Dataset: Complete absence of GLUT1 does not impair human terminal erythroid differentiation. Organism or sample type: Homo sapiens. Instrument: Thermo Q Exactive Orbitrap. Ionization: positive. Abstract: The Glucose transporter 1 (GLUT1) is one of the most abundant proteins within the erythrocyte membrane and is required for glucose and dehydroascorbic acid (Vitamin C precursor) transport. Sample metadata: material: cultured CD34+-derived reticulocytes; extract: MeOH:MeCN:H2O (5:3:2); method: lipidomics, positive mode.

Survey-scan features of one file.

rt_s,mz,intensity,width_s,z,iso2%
262,170.1539,1.2e5,94,-,-
262,163.0753,7.2e4,103,-,-
262,190.1074,5.0e4,80,-,-
262,186.9955,4.2e4,27,-,-
262,306.1547,3.4e4,68,-,-
262,215.1642,3.0e4,84,-,-
262,241.1797,2.7e4,87,-,-
262,297.0823,2.5e4,31,-,-
262,321.2058,2.4e4,27,-,-
262,368.4253,2.3e4,12,-,-
262,252.1594,2.3e4,17,-,-
262,207.1016,2.3e4,16,-,-
262,234.1335,2.2e4,29,-,-
263,325.2008,4.5e4,84,-,-
263,341.1959,4.4e4,94,-,-
263,237.1485,4.0e4,95,-,-
263,153.0546,2.6e4,61,-,-
263,293.2108,2.4e4,57,-,-
264,202.0924,8.5e4,55,-,-
264,295.1904,3.5e4,85,-,-
264,235.1328,3.3e4,74,-,-
264,167.0703,3.2e4,89,-,-
264,245.1381,2.8e4,63,-,-
264,265.2162,2.6e4,25,-,-
264,244.1543,2.4e4,25,-,-
264,202.9942,2.4e4,16,-,-
264,239.2005,2.4e4,21,-,-
266,239.1277,5.4e4,98,-,-
266,348.2015,4.7e4,80,-,-
267,262.1499,5.4e4,50,-,-
267,237.0407,2.5e4,42,-,-
267,193.0860,2.5e4,57,-,-
268,253.1434,4.2e4,80,-,-
268,226.0225,2.1e4,8,-,-
268,270.1698,2.1e4,14,-,-
269,204.0197,1.3e5,74,-,-
269,137.0961,8.3e4,89,-,-
269,167.1067,6.2e4,101,-,-
269,274.1647,4.2e4,93,-,-
269,281.1746,3.8e4,93,-,-
269,285.1696,3.6e4,89,-,-
269,277.1433,3.6e4,91,-,-
269,151.0965,2.5e4,47,-,-
269,198.1126,2.3e4,13,-,-
269,383.2212,2.3e4,9,-,-
269,184.1807,2.2e4,7,-,-
269,128.1071,2.2e4,9,-,-
271,212.0373,9.8e4,63,-,-
271,211.1328,6.1e4,99,-,-
271,435.1417,4.6e4,44,-,-
271,222.1489,3.0e4,86,-,-
271,211.1692,2.4e4,59,-,-
272,642.3422,8.2e4,84,-,-
272,269.1747,4.2e4,98,-,-
272,420.2638,3.8e4,77,-,-
272,702.3996,3.8e4,86,-,-
272,151.1117,3.4e4,95,-,-
272,467.2432,2.9e4,9,-,-
272,505.0828,2.6e4,27,-,-
272,424.3635,2.6e4,25,-,-
272,498.2488,2.2e4,7,-,-
273,252.1311,2.4e4,8,-,-
273,309.2269,2.1e4,7,-,-
273,454.2354,2.1e4,10,-,-
275,193.0064,1.2e5,68,-,-
275,318.1911,5.4e4,88,-,-
275,418.2458,3.2e4,82,-,-
275,216.1231,2.7e4,67,-,-
275,173.1172,2.6e4,16,-,-
276,253.1798,4.0e4,99,-,-
276,182.1904,3.9e4,103,-,-
276,186.1125,3.3e4,87,-,-
276,307.1902,3.1e4,77,-,-
276,278.1597,3.0e4,67,-,-
276,277.1798,2.8e4,14,-,-
276,151.0754,2.8e4,72,-,-
276,762.4569,2.7e4,9,-,-
276,199.1805,2.5e4,16,-,-
276,236.1645,2.1e4,8,-,-
277,288.0658,7.2e4,63,-,-
277,195.1380,6.6e4,103,-,-
277,470.0901,4.2e4,57,-,-
277,538.3168,3.9e4,82,-,-
277,209.1129,3.6e4,22,-,-
277,440.3589,2.6e4,14,-,-
277,210.1131,2.6e4,23,-,-
277,208.1333,2.5e4,35,-,-
277,353.3412,2.3e4,10,-,-
277,376.1867,2.2e4,12,-,-
277,331.1748,2.1e4,7,-,-
277,157.1223,2.1e4,8,-,-
279,228.0196,1.1e5,81,-,-
279,290.1597,9.7e4,85,-,-
279,255.1591,4.6e4,95,-,-
279,245.0562,3.2e4,56,-,-
279,313.2372,2.5e4,21,-,-
279,679.3670,2.4e4,20,-,-
279,512.4152,2.3e4,25,-,-
279,546.4000,2.3e4,10,-,-
280,267.1590,6.6e4,89,-,-
